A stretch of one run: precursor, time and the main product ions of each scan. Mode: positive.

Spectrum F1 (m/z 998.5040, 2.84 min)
ProductMz	relative abundance
155.0587	11.4
171.0535	9.5
189.0667	12.5
229.0863	10.4
597.2662	9.2
630.3240	18.5
710.3556	20.9
711.3582	8.3
866.4443	14.0
998.5054	100.0

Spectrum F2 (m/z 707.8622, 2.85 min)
ProductMz	relative abundance
143.0929	41.3
155.0570	38.6
171.0554	46.4
189.0670	49.9
233.1120	100.0
261.1079	47.9
279.1203	73.9
496.3062	52.9
622.8065	54.1
623.3049	52.7

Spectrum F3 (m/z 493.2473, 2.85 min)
ProductMz	relative abundance
70.0302	16.1
116.0422	28.9
129.0752	18.1
136.0499	27.1
169.1113	17.8
183.1293	12.9
197.1090	13.0
226.1381	12.8
227.0860	14.4
229.1378	100.0

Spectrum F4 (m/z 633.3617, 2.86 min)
ProductMz	relative abundance
183.1286	92.9
211.1260	100.0
242.1343	22.5
292.1165	71.3
293.1019	67.6
310.1285	55.2
339.1929	58.0
452.2817	24.3
520.2739	44.6
633.3609	80.9

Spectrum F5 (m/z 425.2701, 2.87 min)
ProductMz	relative abundance
70.0301	36.2
86.0645	18.5
116.0424	22.0
120.0537	21.0
155.0587	13.8
169.1119	85.7
183.1285	80.6
197.1094	49.8
211.1264	100.0
310.2005	16.4

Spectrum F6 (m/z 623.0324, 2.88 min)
ProductMz	relative abundance
331.9437	10.6
393.9631	21.2
413.9699	14.2
415.9659	11.5
455.9825	15.8
475.9896	22.2
477.9856	37.5
540.0037	100.0
558.0156	31.2
623.0318	88.9

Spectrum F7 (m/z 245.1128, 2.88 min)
ProductMz	relative abundance
70.0305	13.6
98.0297	15.0
103.0255	9.4
120.0532	92.6
136.0497	8.1
153.0418	12.3
154.0506	100.0
172.0904	19.6
217.1145	10.2
245.1129	12.4

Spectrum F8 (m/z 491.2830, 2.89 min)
ProductMz	relative abundance
70.0303	15.3
129.0759	4.1
136.0502	46.4
137.0536	5.0
147.0522	3.6
183.1285	4.0
229.1380	100.0
230.1414	17.3
235.1280	15.1
244.1142	6.4

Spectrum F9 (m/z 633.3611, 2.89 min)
ProductMz	relative abundance
86.0641	31.4
183.1287	100.0
211.1263	94.8
242.1352	21.0
292.1175	70.1
293.1021	62.6
310.1288	54.9
339.1926	57.2
520.2748	50.5
633.3613	73.4

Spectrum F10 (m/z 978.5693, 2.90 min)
ProductMz	relative abundance
244.1139	37.5
245.1167	5.4
426.2308	8.1
440.2454	24.0
441.2467	6.3
539.3176	14.9
622.3575	5.5
735.4421	28.4
736.4505	11.9
978.5688	100.0

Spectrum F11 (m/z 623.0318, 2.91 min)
ProductMz	relative abundance
331.9426	11.5
393.9637	21.7
413.9708	14.3
415.9669	13.7
455.9833	21.0
475.9902	22.9
477.9850	39.2
540.0035	100.0
558.0152	33.4
623.0309	94.5

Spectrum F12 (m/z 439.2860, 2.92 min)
ProductMz	relative abundance
70.0303	20.3
86.0641	10.1
98.0296	7.9
126.0283	9.6
183.1283	20.9
211.1257	14.7
229.1380	100.0
230.1414	15.7
326.1967	66.5
327.1999	14.2

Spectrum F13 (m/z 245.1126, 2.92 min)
ProductMz	relative abundance
70.0303	13.4
98.0293	27.9
103.0241	11.3
120.0534	93.4
121.0566	8.3
153.0423	12.5
154.0501	100.0
172.0906	18.3
217.1160	8.7
245.1126	11.8

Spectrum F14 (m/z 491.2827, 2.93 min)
ProductMz	relative abundance
70.0303	57.0
84.0482	39.3
116.0426	84.2
120.0539	37.8
129.0756	65.0
136.0505	80.1
169.1113	49.8
226.1384	39.5
229.1382	100.0
245.1131	82.5

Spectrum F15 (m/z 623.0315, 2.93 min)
ProductMz	relative abundance
331.9438	12.6
393.9633	23.6
413.9709	14.7
415.9664	13.6
455.9832	19.2
475.9897	22.2
477.9858	39.4
540.0037	100.0
558.0147	33.9
623.0317	97.9

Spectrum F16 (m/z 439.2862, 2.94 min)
ProductMz	relative abundance
70.0302	21.3
86.0643	10.8
98.0298	9.2
126.0285	9.7
183.1287	21.5
211.1257	12.2
229.1381	100.0
230.1415	15.7
326.1971	60.3
327.2004	13.4

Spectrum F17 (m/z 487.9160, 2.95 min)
ProductMz	relative abundance
70.0300	28.8
84.0484	34.4
116.0427	100.0
129.0758	44.8
136.0497	24.8
169.1114	47.8
226.1384	38.0
227.0861	50.8
245.1122	23.8
389.1781	21.8

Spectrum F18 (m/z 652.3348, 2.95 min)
ProductMz	relative abundance
136.0502	18.7
183.1288	23.1
211.1261	33.7
233.1124	12.1
261.1095	8.9
279.1210	100.0
280.1243	16.1
374.1992	13.8
442.1914	11.2
652.3338	17.9

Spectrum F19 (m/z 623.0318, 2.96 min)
ProductMz	relative abundance
331.9442	10.7
393.9629	21.3
413.9717	14.1
415.9657	16.0
455.9818	19.5
475.9902	22.4
477.9854	41.5
540.0039	100.0
558.0156	32.0
623.0322	94.4

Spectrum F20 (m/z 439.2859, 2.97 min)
ProductMz	relative abundance
70.0304	22.4
86.0643	11.3
98.0293	9.3
126.0285	8.9
183.1285	28.7
211.1259	17.5
229.1381	100.0
230.1412	15.3
326.1967	62.8
327.1999	13.9

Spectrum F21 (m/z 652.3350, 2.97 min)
ProductMz	relative abundance
136.0502	21.7
183.1288	23.9
211.1258	36.6
233.1121	14.1
261.1094	9.8
279.1207	100.0
280.1242	17.8
374.2000	12.2
442.1915	13.8
652.3342	16.8

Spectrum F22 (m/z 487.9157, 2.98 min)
ProductMz	relative abundance
70.0299	44.1
84.0480	28.3
116.0424	100.0
120.0532	28.0
129.0759	49.2
136.0505	45.3
169.1114	42.2
226.1382	43.0
227.0849	45.1
263.1247	30.7

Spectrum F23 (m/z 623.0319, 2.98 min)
ProductMz	relative abundance
331.9428	12.0
393.9644	21.3
413.9704	15.0
415.9670	14.4
455.9823	18.5
475.9893	23.9
477.9857	38.4
540.0040	100.0
558.0148	33.0
623.0323	93.1

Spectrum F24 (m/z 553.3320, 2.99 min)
ProductMz	relative abundance
70.0305	6.9
86.0640	5.6
120.0538	5.1
155.0949	5.0
200.1201	26.5
228.1181	5.9
229.1381	82.6
230.1413	13.0
326.1969	100.0
327.2005	22.4

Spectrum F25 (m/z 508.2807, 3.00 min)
ProductMz	relative abundance
136.0502	83.4
155.0582	38.6
183.1285	35.6
217.1159	76.0
233.1119	36.1
244.1500	100.0
245.1128	30.1
261.1088	34.0
337.2136	76.1
365.2098	49.2

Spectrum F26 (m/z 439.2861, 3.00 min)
ProductMz	relative abundance
70.0304	21.6
86.0643	15.4
116.0424	12.8
183.1283	100.0
184.1322	14.3
211.1256	85.1
212.1290	11.9
229.1378	81.6
230.1410	11.7
326.1965	50.2

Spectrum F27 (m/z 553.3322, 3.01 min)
ProductMz	relative abundance
70.0303	8.9
86.0636	8.3
129.0754	7.2
183.0920	5.9
200.1204	25.2
228.1169	7.5
229.1382	89.4
230.1399	13.5
326.1965	100.0
327.1995	22.0

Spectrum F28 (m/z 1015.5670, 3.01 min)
ProductMz	relative abundance
244.1505	4.9
337.2132	7.9
365.2102	7.4
608.3758	19.1
609.3807	6.9
640.3633	3.7
755.4543	3.8
772.4037	7.1
1012.5316	3.7
1015.5673	100.0

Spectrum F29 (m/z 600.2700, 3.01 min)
ProductMz	relative abundance
86.0643	43.4
102.0251	51.9
129.0757	33.0
181.0763	59.3
197.1093	68.5
209.0736	67.5
215.1216	45.6
263.1260	38.6
338.1255	100.0
423.2184	34.7

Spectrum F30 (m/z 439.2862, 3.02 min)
ProductMz	relative abundance
70.0302	22.8
86.0640	15.2
116.0428	17.1
183.1287	100.0
184.1315	13.8
211.1260	78.5
212.1290	13.0
229.1379	43.5
324.2177	8.2
326.1971	15.1

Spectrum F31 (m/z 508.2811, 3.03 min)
ProductMz	relative abundance
136.0502	65.8
155.0582	23.5
183.1286	26.6
217.1159	48.9
229.1382	100.0
233.1118	23.4
244.1500	64.4
261.1093	21.1
337.2136	51.2
365.2100	32.7

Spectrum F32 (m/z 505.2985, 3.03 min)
ProductMz	relative abundance
70.0302	26.6
120.0532	17.9
136.0503	72.6
155.0579	33.1
183.1287	32.7
217.1160	29.2
229.1380	100.0
244.1498	37.0
337.2138	34.1
365.2093	17.7

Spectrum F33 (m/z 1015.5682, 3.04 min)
ProductMz	relative abundance
155.0580	21.7
171.0557	20.5
189.0675	33.5
244.1137	21.7
286.1292	15.6
608.3723	22.9
640.3665	35.6
1012.5375	37.5
1013.5280	18.9
1015.5657	100.0

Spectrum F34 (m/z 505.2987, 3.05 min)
ProductMz	relative abundance
70.0303	23.3
136.0502	51.7
155.0578	13.5
183.1289	15.8
217.1157	11.1
229.1377	100.0
230.1416	16.7
244.1502	12.7
249.1445	11.8
337.2135	12.6

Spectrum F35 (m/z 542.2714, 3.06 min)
ProductMz	relative abundance
70.0302	17.6
120.0533	12.8
129.0758	13.2
136.0501	18.5
169.1116	29.6
197.1087	14.9
217.1162	12.5
226.1378	15.7
263.1249	100.0
264.1278	17.3

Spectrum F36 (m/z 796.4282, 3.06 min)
ProductMz	relative abundance
183.1282	45.7
211.1265	27.2
249.1441	15.8
292.1162	43.3
293.1024	39.3
310.1284	47.6
339.1928	60.3
340.1933	12.7
520.2737	100.0
521.2777	28.8

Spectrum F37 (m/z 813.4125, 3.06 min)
ProductMz	relative abundance
129.0762	8.5
166.0636	11.4
263.1249	100.0
264.1278	15.5
326.1617	8.8
341.1715	7.8
405.1737	10.9
681.8447	10.3
682.3466	10.0
813.4112	81.3

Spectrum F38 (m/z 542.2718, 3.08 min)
ProductMz	relative abundance
70.0301	22.0
129.0761	16.1
136.0501	16.3
169.1117	31.9
197.1096	14.1
226.1382	15.6
263.1247	100.0
264.1282	19.0
326.1610	11.0
405.1740	11.5

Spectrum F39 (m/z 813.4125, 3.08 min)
ProductMz	relative abundance
129.0757	8.7
166.0643	11.2
263.1253	100.0
264.1282	17.7
326.1613	8.9
405.1751	10.1
588.2991	10.3
681.8428	11.8
682.3432	11.0
813.4123	65.5

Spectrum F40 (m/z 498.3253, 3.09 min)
ProductMz	relative abundance
70.0302	8.0
86.0641	6.1
127.0598	49.0
155.0582	100.0
156.0607	9.5
183.1284	9.0
240.1545	23.5
268.1509	26.0
339.2290	10.1
367.2240	5.7

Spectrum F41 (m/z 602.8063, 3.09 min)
ProductMz	relative abundance
70.0300	40.3
116.0431	72.2
120.0530	66.7
136.0500	100.0
217.1154	63.3
226.1374	62.9
227.0859	82.6
245.1121	52.2
263.1243	68.8
376.1614	43.4

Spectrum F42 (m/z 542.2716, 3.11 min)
ProductMz	relative abundance
70.0302	27.4
84.0481	14.3
129.0753	16.6
136.0498	18.8
169.1114	31.7
197.1085	19.0
226.1380	20.6
263.1244	100.0
264.1280	15.1
326.1604	14.0

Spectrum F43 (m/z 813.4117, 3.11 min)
ProductMz	relative abundance
211.1258	20.2
263.1250	91.5
312.1806	72.2
330.1917	83.8
431.2438	40.0
482.2937	63.4
641.3868	100.0
642.3892	32.8
811.4963	75.7
813.4127	65.3

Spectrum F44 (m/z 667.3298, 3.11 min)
ProductMz	relative abundance
70.0306	32.9
116.0429	100.0
136.0495	33.2
185.0723	39.0
217.1156	87.5
226.1026	46.2
226.1380	52.8
227.0856	95.4
233.0788	57.5
245.1115	58.0

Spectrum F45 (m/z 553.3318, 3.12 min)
ProductMz	relative abundance
70.0300	24.9
86.0637	15.6
129.0754	19.6
136.0488	20.5
200.0847	17.7
200.1201	26.6
229.1377	96.0
263.1238	36.0
326.1964	100.0
327.1995	28.9

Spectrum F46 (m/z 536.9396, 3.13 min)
ProductMz	relative abundance
70.0302	16.5
120.0531	13.2
129.0756	21.5
136.0506	12.5
169.1119	24.4
217.1163	11.8
226.1382	20.5
263.1248	100.0
264.1275	16.5
389.1788	15.9

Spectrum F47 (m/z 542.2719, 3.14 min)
ProductMz	relative abundance
70.0301	25.0
120.0532	18.1
129.0761	26.2
136.0504	27.7
169.1114	30.3
197.1079	16.7
217.1148	13.4
226.1396	14.7
263.1247	100.0
264.1264	19.2

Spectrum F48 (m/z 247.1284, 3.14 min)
ProductMz	relative abundance
72.0461	7.9
91.0210	5.8
103.0238	11.7
105.0406	8.9
113.0060	23.5
120.0536	100.0
121.0572	7.0
132.0562	5.7
154.0508	6.5
174.1058	56.2

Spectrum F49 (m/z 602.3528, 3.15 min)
ProductMz	relative abundance
70.0305	20.8
86.0646	13.7
129.0758	14.4
183.1283	41.4
211.1257	58.2
226.1012	13.4
263.1248	22.2
279.1207	100.0
280.1223	19.4
602.3538	13.9

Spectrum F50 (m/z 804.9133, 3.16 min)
ProductMz	relative abundance
129.0759	11.6
166.0644	10.7
226.1387	8.2
240.1183	9.2
263.1250	100.0
264.1280	17.8
326.1602	8.5
389.1781	17.5
633.3107	8.3
804.9120	68.0

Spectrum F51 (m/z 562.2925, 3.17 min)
ProductMz	relative abundance
70.0304	10.5
120.0533	17.7
166.0636	12.0
217.1156	9.6
226.1383	14.5
263.1248	100.0
264.1285	19.6
326.1611	11.0
373.2152	7.3
536.2847	16.3

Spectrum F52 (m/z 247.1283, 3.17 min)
ProductMz	relative abundance
70.0300	6.3
93.0397	6.5
98.0294	6.5
103.0258	16.7
105.0389	6.5
113.0057	9.2
117.0406	6.4
120.0530	100.0
154.0496	24.3
174.1065	42.2

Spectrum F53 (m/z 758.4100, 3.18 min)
ProductMz	relative abundance
70.0307	20.5
129.0768	23.9
171.0542	22.5
199.0882	20.4
217.1158	30.4
227.0855	38.0
245.1120	27.8
263.1253	36.1
344.1721	100.0
588.3021	29.3

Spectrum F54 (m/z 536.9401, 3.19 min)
ProductMz	relative abundance
70.0302	23.1
84.0483	15.6
120.0534	14.9
129.0759	25.8
169.1117	30.3
217.1158	14.3
226.1378	24.1
263.1247	100.0
264.1281	18.7
389.1779	17.2

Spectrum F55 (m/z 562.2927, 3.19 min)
ProductMz	relative abundance
70.0304	13.4
120.0536	15.9
129.0757	9.9
166.0634	11.2
169.1116	11.2
226.1384	14.5
263.1248	100.0
264.1280	17.7
326.1603	11.6
536.2847	12.2

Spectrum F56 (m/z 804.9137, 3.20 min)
ProductMz	relative abundance
120.0537	7.6
129.0762	14.4
166.0648	12.4
226.1380	10.5
240.1180	7.2
263.1245	100.0
264.1280	15.4
389.1783	16.2
588.3012	7.4
804.9128	52.7

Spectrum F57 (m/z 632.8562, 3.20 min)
ProductMz	relative abundance
116.0432	55.5
129.0764	36.4
169.1114	55.1
197.1086	36.0
199.0889	50.0
209.0729	53.7
227.0857	38.5
263.1248	100.0
280.1517	55.4
326.1608	38.1

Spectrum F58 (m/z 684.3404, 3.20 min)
ProductMz	relative abundance
70.0305	11.3
120.0532	9.5
136.0505	8.6
155.0581	10.4
166.0644	12.7
181.0764	8.6
226.1379	9.1
263.1252	100.0
264.1289	17.3
392.1610	9.7

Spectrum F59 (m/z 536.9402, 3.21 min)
ProductMz	relative abundance
70.0304	26.2
129.0758	26.2
169.1115	32.3
183.1284	27.3
211.1261	58.3
215.1209	64.3
226.1380	23.2
229.1384	51.2
263.1247	100.0
264.1279	20.2

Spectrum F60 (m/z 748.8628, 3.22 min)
ProductMz	relative abundance
120.0539	10.0
166.0636	10.7
196.0414	20.8
217.1165	15.0
226.1400	11.6
259.0611	11.6
263.1245	100.0
264.1274	19.8
277.0713	21.1
746.4465	14.9

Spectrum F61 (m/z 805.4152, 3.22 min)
ProductMz	relative abundance
120.0529	8.0
129.0759	13.5
166.0643	10.6
169.1125	8.2
227.0861	8.5
263.1245	100.0
264.1295	16.1
326.1633	7.9
389.1772	10.2
805.4149	50.0

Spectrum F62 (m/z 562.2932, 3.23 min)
ProductMz	relative abundance
70.0303	16.7
84.0481	11.8
120.0533	19.2
129.0758	17.3
136.0500	19.3
169.1114	22.2
217.1159	12.9
226.1372	16.9
263.1246	100.0
264.1280	15.9

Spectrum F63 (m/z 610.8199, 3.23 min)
ProductMz	relative abundance
70.0300	23.6
120.0528	35.2
129.0764	19.9
136.0507	31.2
169.1121	14.0
217.1165	46.0
226.1378	30.8
245.1132	23.0
263.1250	100.0
326.1619	21.4

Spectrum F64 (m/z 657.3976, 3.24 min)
ProductMz	relative abundance
169.1119	4.0
171.1274	8.6
195.0937	3.8
197.1090	5.5
199.1250	14.7
263.1249	51.2
264.1276	8.4
360.1830	100.0
361.1859	25.4
459.2554	4.7

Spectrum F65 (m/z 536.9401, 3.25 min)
ProductMz	relative abundance
70.0299	20.4
120.0529	20.2
129.0761	32.1
136.0501	17.3
169.1116	33.8
197.1084	18.8
211.1261	21.8
215.1214	30.7
226.1383	23.7
263.1245	100.0

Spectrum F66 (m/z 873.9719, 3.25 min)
ProductMz	relative abundance
86.0644	16.0
120.0531	15.3
189.0669	15.0
263.1253	27.9
351.1939	57.6
379.1898	31.0
450.2678	20.8
478.2623	37.5
479.2641	15.2
873.9720	100.0

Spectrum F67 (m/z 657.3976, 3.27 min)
ProductMz	relative abundance
70.0300	5.6
169.1109	4.3
171.1278	10.2
195.0936	5.0
197.1098	5.8
199.1247	16.4
263.1250	52.6
264.1281	8.3
360.1828	100.0
361.1864	25.1

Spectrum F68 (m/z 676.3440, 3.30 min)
ProductMz	relative abundance
70.0301	7.1
120.0534	9.3
166.0645	10.8
201.0878	6.7
217.1154	10.1
226.1379	12.6
263.1248	100.0
264.1281	16.0
376.1617	14.4
676.3426	11.2

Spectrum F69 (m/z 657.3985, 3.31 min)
ProductMz	relative abundance
70.0300	9.9
116.0427	14.7
199.1245	11.3
217.1155	10.8
226.1369	15.5
227.0850	17.5
263.1249	55.9
264.1290	10.3
360.1830	100.0
361.1856	26.5

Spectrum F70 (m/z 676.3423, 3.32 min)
ProductMz	relative abundance
70.0302	10.2
104.0230	6.6
120.0537	10.1
166.0641	10.7
217.1156	9.6
226.1376	14.4
263.1250	100.0
264.1278	16.9
376.1608	14.6
676.3424	8.8

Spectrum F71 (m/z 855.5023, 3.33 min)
ProductMz	relative abundance
263.1249	17.6
298.1638	16.2
360.1831	100.0
361.1860	21.6
397.2375	34.3
398.2401	7.1
468.3142	6.8
496.3098	36.2
497.3128	10.2
855.5007	17.8

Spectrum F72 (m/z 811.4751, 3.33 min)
ProductMz	relative abundance
155.0582	6.2
254.1350	12.6
263.1248	21.7
325.2125	12.4
353.2092	23.2
360.1831	100.0
361.1859	23.6
424.2862	13.0
452.2810	18.4
811.4725	6.8

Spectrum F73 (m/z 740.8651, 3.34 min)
ProductMz	relative abundance
166.0643	8.7
185.0715	7.5
217.1159	16.2
226.1377	12.0
233.0789	13.7
245.1116	10.2
263.1248	100.0
264.1279	16.4
610.8195	8.6
714.3834	10.9

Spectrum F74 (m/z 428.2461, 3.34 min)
ProductMz	relative abundance
70.0308	32.9
169.1114	26.1
197.1094	45.6
199.0885	41.1
263.1252	86.3
296.1850	44.5
298.1644	100.0
360.1826	30.0
369.2421	22.9
397.2370	89.9

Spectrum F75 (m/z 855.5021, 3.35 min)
ProductMz	relative abundance
263.1250	19.5
296.1850	8.7
298.1642	20.5
360.1832	100.0
361.1859	22.0
397.2373	37.9
398.2407	7.8
496.3094	33.9
497.3127	9.2
855.5010	14.4

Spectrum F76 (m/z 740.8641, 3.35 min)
ProductMz	relative abundance
70.0297	6.8
166.0644	9.9
217.1156	17.0
226.1390	13.1
233.0785	8.3
245.1131	8.3
263.1248	100.0
264.1281	14.8
610.8210	6.5
714.3831	11.3

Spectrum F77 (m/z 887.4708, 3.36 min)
ProductMz	relative abundance
155.0585	8.7
183.1293	9.7
337.2140	31.0
365.2102	52.9
366.2140	11.5
480.2783	55.2
481.2823	14.2
627.3511	12.8
772.4059	13.9
887.4703	100.0

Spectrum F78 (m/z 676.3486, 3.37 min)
ProductMz	relative abundance
70.0301	23.0
86.0644	19.4
120.0533	23.2
136.0504	21.1
189.0669	46.7
263.1246	100.0
273.1471	26.3
375.1953	42.1
460.2870	50.5
488.2849	35.1

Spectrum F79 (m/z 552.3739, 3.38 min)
ProductMz	relative abundance
70.0302	9.4
86.0642	5.7
183.1288	37.5
184.1321	5.1
211.1260	48.8
212.1293	7.2
229.1380	100.0
230.1412	15.3
324.2173	10.7
552.3734	9.8

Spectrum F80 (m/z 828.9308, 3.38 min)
ProductMz	relative abundance
226.1015	17.0
244.1136	24.8
341.1724	100.0
342.1750	21.4
434.1979	19.1
526.2664	13.0
644.3394	10.1
645.3433	9.6
673.3395	24.9
674.3411	10.1

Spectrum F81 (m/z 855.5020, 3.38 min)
ProductMz	relative abundance
263.1245	24.4
296.1850	8.3
298.1652	15.0
360.1831	100.0
361.1875	20.2
397.2367	36.1
496.3098	31.6
497.3123	10.5
851.9146	11.8
855.5005	13.8

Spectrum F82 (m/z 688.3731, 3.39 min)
ProductMz	relative abundance
70.0301	17.1
116.0432	21.4
169.1118	100.0
197.1090	25.0
263.1246	16.9
338.1250	56.5
409.2013	49.1
437.1967	75.5
438.1994	19.5
550.2838	17.9

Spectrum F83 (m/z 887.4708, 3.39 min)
ProductMz	relative abundance
183.1278	15.6
229.1379	23.7
245.1142	14.6
263.1236	17.4
337.2138	38.3
365.2098	50.6
383.2218	65.6
480.2764	57.1
627.3494	33.2
887.4707	100.0

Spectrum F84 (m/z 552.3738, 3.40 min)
ProductMz	relative abundance
70.0302	11.1
86.0641	7.0
183.1287	39.7
184.1323	5.4
211.1261	49.5
212.1293	7.8
229.1381	100.0
230.1412	15.5
324.2179	10.2
552.3732	9.1

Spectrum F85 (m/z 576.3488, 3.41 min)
ProductMz	relative abundance
86.0642	17.2
183.1283	17.0
211.1263	14.2
231.1535	24.2
390.7223	22.2
404.7200	48.4
405.2210	29.6
447.2657	15.6
461.2669	34.6
574.3562	100.0

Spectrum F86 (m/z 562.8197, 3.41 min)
ProductMz	relative abundance
70.0301	12.6
120.0523	12.9
171.1272	35.8
197.1086	11.4
199.1245	42.1
227.0852	12.1
245.0986	100.0
246.1013	17.0
342.1724	23.0
455.2621	20.4

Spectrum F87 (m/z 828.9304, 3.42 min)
ProductMz	relative abundance
226.1021	17.1
244.1140	25.6
341.1722	100.0
342.1755	21.1
434.1979	19.7
526.2670	11.7
644.3417	11.6
645.3427	11.2
673.3382	22.8
674.3444	8.9

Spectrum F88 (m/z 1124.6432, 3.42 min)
ProductMz	relative abundance
583.3241	53.8
752.4694	20.3
781.4634	20.1
827.4353	100.0
828.4348	49.3
880.5361	45.9
881.5336	26.6
926.5043	41.2
927.5091	20.6
1124.6427	67.0

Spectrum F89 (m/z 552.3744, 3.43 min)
ProductMz	relative abundance
70.0303	13.9
86.0642	8.4
183.1288	39.5
184.1320	5.7
211.1261	53.0
212.1290	7.1
229.1380	100.0
230.1412	15.9
324.2176	8.9
552.3734	8.5

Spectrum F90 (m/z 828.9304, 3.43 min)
ProductMz	relative abundance
226.1015	17.9
244.1136	24.6
341.1722	100.0
342.1757	18.0
434.1976	17.9
526.2674	9.9
644.3402	10.7
645.3455	10.0
673.3392	22.7
674.3415	9.3

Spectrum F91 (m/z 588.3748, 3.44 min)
ProductMz	relative abundance
86.0645	25.9
120.0530	29.0
183.1288	51.9
211.1261	58.4
217.1164	61.7
245.1129	100.0
324.2173	18.6
358.2039	49.2
471.2932	18.8
588.3737	21.8

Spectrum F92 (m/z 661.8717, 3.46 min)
ProductMz	relative abundance
245.0976	100.0
246.1008	16.3
298.1643	13.1
342.1718	9.4
360.1823	6.8
397.2379	18.1
455.2603	9.4
496.3091	20.8
583.3226	19.5
584.3260	8.6

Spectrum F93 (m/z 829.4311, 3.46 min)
ProductMz	relative abundance
226.1012	18.3
244.1137	26.8
341.1722	100.0
342.1760	17.0
434.1976	20.8
526.2671	12.0
531.2540	9.1
644.3426	9.4
645.3427	9.9
673.3386	20.5

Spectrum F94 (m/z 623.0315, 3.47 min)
ProductMz	relative abundance
331.9444	12.7
393.9625	20.2
413.9714	14.5
415.9656	13.4
455.9822	19.6
475.9898	22.4
477.9860	39.4
540.0043	100.0
558.0142	34.8
623.0318	95.1

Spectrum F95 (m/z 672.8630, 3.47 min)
ProductMz	relative abundance
171.0910	52.1
189.0668	42.4
197.1082	51.0
199.0887	55.8
245.0979	100.0
296.1833	44.9
298.1641	81.9
397.2381	65.8
473.2695	84.1
496.3131	45.5

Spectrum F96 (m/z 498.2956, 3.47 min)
ProductMz	relative abundance
70.0299	49.4
116.0422	74.0
120.0528	62.0
171.1283	80.6
199.1243	82.4
217.1172	36.7
245.1125	32.4
342.1721	100.0
427.2650	33.1
455.2622	69.4

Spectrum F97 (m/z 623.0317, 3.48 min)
ProductMz	relative abundance
156.1151	14.4
393.9631	21.0
413.9710	12.9
415.9662	13.7
455.9821	19.2
475.9898	22.2
477.9854	37.8
540.0038	100.0
558.0135	30.0
623.0318	90.4

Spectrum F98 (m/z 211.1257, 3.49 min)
ProductMz	relative abundance
70.0305	67.5
86.0641	23.8
98.0294	53.9
114.0632	38.4
122.9946	14.5
138.1032	52.8
154.0505	100.0
155.1332	13.4
183.1287	46.8
211.1255	75.8

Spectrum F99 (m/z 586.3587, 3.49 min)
ProductMz	relative abundance
70.0303	11.4
86.0637	7.7
183.1282	35.1
184.1326	5.5
211.1261	54.0
212.1291	8.0
263.1247	100.0
264.1284	20.1
324.2180	10.2
586.3577	9.2

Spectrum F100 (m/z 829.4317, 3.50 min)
ProductMz	relative abundance
226.1028	14.3
244.1144	26.5
341.1721	100.0
342.1744	16.3
434.1965	18.2
526.2660	10.8
644.3420	9.3
645.3438	9.8
673.3373	21.9
674.3447	10.3

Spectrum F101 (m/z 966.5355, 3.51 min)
ProductMz	relative abundance
263.1250	14.8
360.1830	100.0
361.1863	22.9
381.2057	5.4
409.2016	16.1
459.2554	3.6
480.2777	4.6
508.2736	20.6
509.2770	5.9
607.3444	8.1

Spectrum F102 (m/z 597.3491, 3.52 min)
ProductMz	relative abundance
116.0431	83.9
226.1022	68.8
227.0867	77.4
297.1760	55.7
298.1649	54.5
342.1722	47.8
397.2381	68.9
455.2587	39.1
496.3105	100.0
583.3231	41.7

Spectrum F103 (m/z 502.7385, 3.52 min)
ProductMz	relative abundance
120.0531	72.8
396.6977	18.7
407.1887	53.2
407.6914	27.3
420.1965	21.3
429.2021	82.6
429.7035	44.1
430.2030	19.1
480.7254	20.7
502.7374	100.0

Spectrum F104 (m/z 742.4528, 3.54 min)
ProductMz	relative abundance
155.0582	49.0
183.1287	83.2
211.1260	100.0
231.1536	38.9
324.2175	42.7
441.3021	85.9
484.2888	28.9
512.2834	29.0
625.3699	31.1
742.4514	34.9

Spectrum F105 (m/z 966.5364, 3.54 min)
ProductMz	relative abundance
263.1250	14.1
360.1830	100.0
361.1857	23.6
381.2069	4.8
409.2023	16.6
459.2552	3.2
480.2787	4.7
508.2738	21.4
509.2773	6.4
607.3442	7.6

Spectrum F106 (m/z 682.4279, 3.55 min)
ProductMz	relative abundance
86.0644	59.7
183.1292	54.9
185.1442	70.0
211.1261	90.9
231.1541	100.0
324.2175	43.1
441.3012	75.0
510.8012	63.6
511.3000	43.3
567.3436	38.5

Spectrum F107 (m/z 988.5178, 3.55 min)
ProductMz	relative abundance
86.0641	3.9
120.0538	4.2
136.0504	2.7
155.0575	3.0
189.0658	4.3
227.0845	3.2
263.1250	3.4
360.1855	6.4
841.4433	3.0
988.5192	100.0

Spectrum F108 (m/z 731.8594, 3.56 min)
ProductMz	relative abundance
70.0298	14.9
166.0641	10.9
169.1113	8.1
217.1151	13.3
226.1385	21.9
263.1249	100.0
264.1260	17.9
340.1227	7.3
644.0116	16.2
714.3842	12.6

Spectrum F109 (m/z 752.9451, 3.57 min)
ProductMz	relative abundance
70.0306	2.4
211.1261	3.1
263.1253	29.2
264.1290	4.8
360.1832	100.0
361.1866	25.3
362.1900	3.7
459.2555	3.1
638.3518	3.3
751.4407	5.6

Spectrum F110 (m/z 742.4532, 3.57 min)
ProductMz	relative abundance
155.0587	66.0
169.1124	58.4
183.1289	91.3
189.0671	93.3
211.1268	88.1
229.1395	43.2
324.2177	57.3
441.3015	100.0
739.3703	53.0
742.4537	46.0

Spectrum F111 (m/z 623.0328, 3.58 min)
ProductMz	relative abundance
331.9426	11.3
393.9642	19.1
413.9708	14.3
415.9658	11.0
455.9831	16.5
475.9901	19.4
477.9855	36.8
540.0037	100.0
558.0157	29.8
623.0317	86.6

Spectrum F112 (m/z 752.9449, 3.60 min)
ProductMz	relative abundance
197.1085	2.9
211.1261	2.8
263.1248	33.2
264.1284	5.7
360.1829	100.0
361.1858	25.5
362.1882	3.2
459.2548	3.1
638.3528	3.2
751.4379	5.0

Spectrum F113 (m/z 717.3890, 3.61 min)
ProductMz	relative abundance
169.1114	21.9
245.0979	100.0
381.2051	27.6
409.2016	55.6
455.2617	15.3
508.2730	49.0
509.2762	17.8
583.3225	52.3
584.3262	20.1
607.3444	16.2

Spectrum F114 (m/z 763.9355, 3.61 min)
ProductMz	relative abundance
70.0298	8.7
183.1291	26.7
211.1257	27.2
263.1253	28.4
360.1830	100.0
361.1856	28.0
707.3931	55.4
707.8948	52.3
708.3964	27.4
763.9362	30.6

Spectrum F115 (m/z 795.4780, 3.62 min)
ProductMz	relative abundance
86.0643	51.0
183.1285	46.0
211.1264	54.6
231.1538	99.4
280.1529	61.0
326.1604	44.2
393.2423	48.4
439.2488	37.6
441.3010	64.4
795.4761	100.0

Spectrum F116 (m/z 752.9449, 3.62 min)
ProductMz	relative abundance
195.0932	2.9
211.1263	2.4
263.1249	30.2
264.1285	4.9
360.1829	100.0
361.1858	24.9
362.1894	3.1
459.2549	3.0
638.3502	3.7
751.4363	5.2

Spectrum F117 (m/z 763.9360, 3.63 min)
ProductMz	relative abundance
70.0307	9.9
183.1285	28.7
211.1254	26.4
263.1242	29.1
360.1830	100.0
361.1855	22.5
707.3921	57.2
707.8956	44.3
708.3953	21.9
763.9349	30.8

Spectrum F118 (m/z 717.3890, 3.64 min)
ProductMz	relative abundance
86.0639	26.3
129.0758	24.0
169.1129	25.9
189.0669	52.6
245.0987	100.0
381.2083	28.6
409.2010	58.2
508.2714	66.5
583.3217	36.0
584.3221	34.1

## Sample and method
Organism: Staphylococcus sp.
Mass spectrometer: impact HD
Material: culture extract of skin isolate
Medium: TSB
Setting: human skin isolate
Extract: SPE HLB, 100% MeOH elution
Project: Human Skin Microbiome Isolates
